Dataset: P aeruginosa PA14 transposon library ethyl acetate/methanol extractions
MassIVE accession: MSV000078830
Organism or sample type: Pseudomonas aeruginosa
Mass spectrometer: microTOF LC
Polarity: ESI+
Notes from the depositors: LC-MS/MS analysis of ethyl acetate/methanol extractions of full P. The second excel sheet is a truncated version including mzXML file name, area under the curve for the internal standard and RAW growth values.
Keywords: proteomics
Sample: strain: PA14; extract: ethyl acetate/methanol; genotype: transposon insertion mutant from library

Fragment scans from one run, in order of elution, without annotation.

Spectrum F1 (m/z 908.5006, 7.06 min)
<286.1836, 100>
<287.1884, 22>
<288.1990, 72>
<289.1998, 16>
<537.3990, 3>

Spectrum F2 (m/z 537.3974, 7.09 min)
<144.0165, 2>
<172.0747, 2>
<175.0726, 2>
<185.0837, 1>
<242.1515, 1>
<247.0462, 1>
<260.1598, 2>
<278.1651, 2>
<286.1738, 2>
<315.2015, 2>
<369.2111, 3>
<370.2038, 1>
<371.1610, 2>
<373.2639, 3>
<404.1218, 2>
<495.3126, 3>
<534.3351, 1>
<537.3944, 100>

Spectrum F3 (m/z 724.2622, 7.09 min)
<223.0497, 5>
<236.9525, 5>
<279.1120, 6>
<286.1846, 6>
<359.0522, 6>
<360.0461, 5>
<399.0762, 5>
<415.1117, 12>
<433.1245, 6>
<545.0921, 5>
<627.1713, 10>
<667.2068, 12>
<668.2046, 10>
<669.1918, 5>
<683.2337, 100>
<684.2415, 37>
<685.2324, 46>
<686.2375, 11>

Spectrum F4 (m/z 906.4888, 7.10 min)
<145.9505, 3>
<286.1823, 100>
<287.1841, 16>
<288.1973, 57>
<289.2032, 14>
<537.3908, 10>
<674.6801, 3>

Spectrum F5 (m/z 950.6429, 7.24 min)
<286.1800, 100>
<287.1841, 23>
<288.1962, 71>
<289.1961, 12>

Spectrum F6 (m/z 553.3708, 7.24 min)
<175.0631, 14>
<184.0735, 9>
<260.1890, 10>
<271.1807, 12>
<298.3631, 9>
<299.3459, 9>
<353.1229, 11>
<510.3465, 9>
<550.6275, 100>
<550.8582, 6>
<551.3768, 10>
<551.4916, 13>
<551.6314, 27>

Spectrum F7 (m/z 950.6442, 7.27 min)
<286.1803, 100>
<287.1823, 17>
<288.1953, 75>
<289.1978, 13>

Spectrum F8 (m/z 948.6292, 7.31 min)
<286.1800, 100>
<287.1823, 19>
<288.1953, 58>
<289.1980, 8>

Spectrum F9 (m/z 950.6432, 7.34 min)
<286.1812, 100>
<287.1849, 19>
<288.1963, 80>
<289.1989, 15>

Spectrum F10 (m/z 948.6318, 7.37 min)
<286.1806, 100>
<287.1835, 13>
<288.1964, 55>
<289.1977, 11>

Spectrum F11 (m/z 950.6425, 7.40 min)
<286.1796, 100>
<287.1822, 14>
<288.1945, 82>
<289.1963, 14>

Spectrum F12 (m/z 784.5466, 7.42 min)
<118.1274, 8>
<121.9964, 4>
<122.0969, 100>
<123.0926, 40>
<124.0884, 7>
<175.9494, 4>
<270.1843, 6>
<272.1993, 6>
<439.2021, 4>
<495.2646, 5>
<607.3881, 16>
<608.3913, 10>
<664.4330, 6>
<685.4291, 4>
<781.6016, 5>

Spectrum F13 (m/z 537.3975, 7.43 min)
<172.1244, 4>
<258.1786, 3>
<270.0597, 4>
<286.1876, 4>
<488.3292, 3>
<497.2661, 4>
<534.3401, 3>
<537.3969, 100>

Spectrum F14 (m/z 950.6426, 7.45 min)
<286.1809, 100>
<287.1828, 18>
<288.1962, 97>
<289.1980, 19>

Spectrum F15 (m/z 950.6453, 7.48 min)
<286.1817, 100>
<287.1851, 24>
<288.1980, 91>
<289.2006, 17>

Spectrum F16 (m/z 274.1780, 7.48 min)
<133.0580, 6>
<134.0598, 13>
<146.0585, 14>
<147.0697, 16>
<159.0728, 12>
<160.0713, 9>
<169.9742, 13>
<172.0733, 12>
<174.0874, 8>
<175.0647, 67>
<176.0640, 11>
<178.0540, 8>
<185.0706, 6>
<186.0639, 24>
<188.0685, 18>
<189.0757, 13>
<254.0685, 8>
<272.1974, 100>

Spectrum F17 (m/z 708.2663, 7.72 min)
<279.1157, 5>
<299.0227, 12>
<315.0477, 8>
<317.0403, 11>
<333.0654, 15>
<383.0842, 12>
<417.1218, 6>
<433.1252, 8>
<461.0765, 6>
<477.1640, 6>
<651.2019, 16>
<653.2098, 14>
<667.2390, 100>
<668.2424, 42>
<669.2296, 53>
<670.2316, 19>
<671.2233, 11>
<708.2631, 10>

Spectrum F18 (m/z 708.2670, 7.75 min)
<299.0297, 5>
<317.0416, 6>
<319.0334, 5>
<333.0616, 15>
<361.0637, 4>
<383.0916, 6>
<385.0804, 10>
<415.1058, 7>
<433.1269, 7>
<445.0370, 6>
<651.2063, 12>
<652.2203, 10>
<653.2100, 7>
<667.2401, 100>
<668.2446, 29>
<669.2330, 36>
<670.2375, 8>
<686.2491, 4>

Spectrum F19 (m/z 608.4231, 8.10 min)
<83.0825, 12>
<153.0495, 11>
<175.0638, 9>
<184.8880, 8>
<258.1583, 6>
<265.9381, 7>
<282.2831, 9>
<287.0149, 7>
<299.0494, 8>
<355.0674, 6>
<419.1477, 8>
<606.3841, 14>
<608.4239, 100>

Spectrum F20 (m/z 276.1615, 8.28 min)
<119.0440, 7>
<146.0731, 6>
<147.0653, 11>
<160.0750, 5>
<162.0611, 8>
<169.9650, 9>
<174.0528, 8>
<175.0616, 100>
<176.0649, 13>
<188.0672, 20>
<189.0624, 7>
<214.1281, 7>
<230.1158, 8>
<254.0672, 11>
<263.1280, 8>
<270.1430, 7>
<274.1806, 84>
<276.1605, 21>

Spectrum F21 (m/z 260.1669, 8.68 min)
<130.9629, 5>
<132.0593, 5>
<146.0500, 6>
<147.0681, 16>
<148.0674, 4>
<159.0686, 5>
<175.0610, 71>
<176.0643, 5>
<186.0524, 9>
<188.0699, 25>
<189.0711, 5>
<193.9578, 6>
<204.9208, 5>
<221.9682, 5>
<229.9493, 4>
<235.1104, 5>
<253.9453, 4>
<260.1689, 100>
